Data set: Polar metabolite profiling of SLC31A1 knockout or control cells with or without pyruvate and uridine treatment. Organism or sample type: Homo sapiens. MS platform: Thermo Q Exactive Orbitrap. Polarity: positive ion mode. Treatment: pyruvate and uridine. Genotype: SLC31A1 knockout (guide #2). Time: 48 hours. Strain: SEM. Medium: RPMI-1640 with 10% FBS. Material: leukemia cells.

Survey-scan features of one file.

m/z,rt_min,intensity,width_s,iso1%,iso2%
177.066,8.15,7.1e4,34,-,-
329.005,8.15,6.3e4,9,-,-
279.158,8.15,5.7e4,12,-,-
216.087,8.17,3.5e5,22,-,-
380.117,8.17,2.0e5,36,-,-
285.071,8.17,1.4e5,76,-,-
357.139,8.17,1.2e5,61,-,-
516.119,8.17,1.2e5,18,-,-
261.072,8.17,1.0e5,24,-,-
358.054,8.17,1.0e5,16,-,-
513.145,8.17,9.1e4,18,-,-
410.082,8.17,8.2e4,9,-,-
243.061,8.17,6.6e4,15,-,-
666.129,8.19,1.7e5,12,-,-
203.056,8.19,1.5e5,16,-,-
167.091,8.19,7.9e4,28,-,-
162.076,8.22,3.3e5,58,-,-
238.092,8.22,3.2e5,18,-,-
263.087,8.22,2.6e5,27,-,-
148.097,8.22,1.5e5,40,-,-
330.129,8.22,1.2e5,49,-,-
329.097,8.22,1.0e5,15,-,-
158.045,8.22,8.5e4,48,-,-
322.105,8.22,7.7e4,12,-,-
332.074,8.24,3.3e5,10,-,-
316.063,8.24,1.2e5,52,-,-
156.049,8.24,1.2e5,28,-,-
361.074,8.24,7.2e4,24,-,-
317.047,8.24,6.6e4,9,-,-
123.989,8.27,2.0e5,15,-,-
270.108,8.27,2.0e5,27,-,-
340.076,8.27,1.9e5,10,-,-
214.091,8.27,1.7e5,60,-,-
236.150,8.27,7.8e4,6,-,-
472.239,8.27,7.2e4,12,-,-
395.013,8.27,6.9e4,10,-,-
228.050,8.27,6.1e4,18,-,-
166.090,8.29,4.4e5,24,-,-
267.119,8.29,2.0e5,31,-,-
366.138,8.29,1.5e5,31,-,-
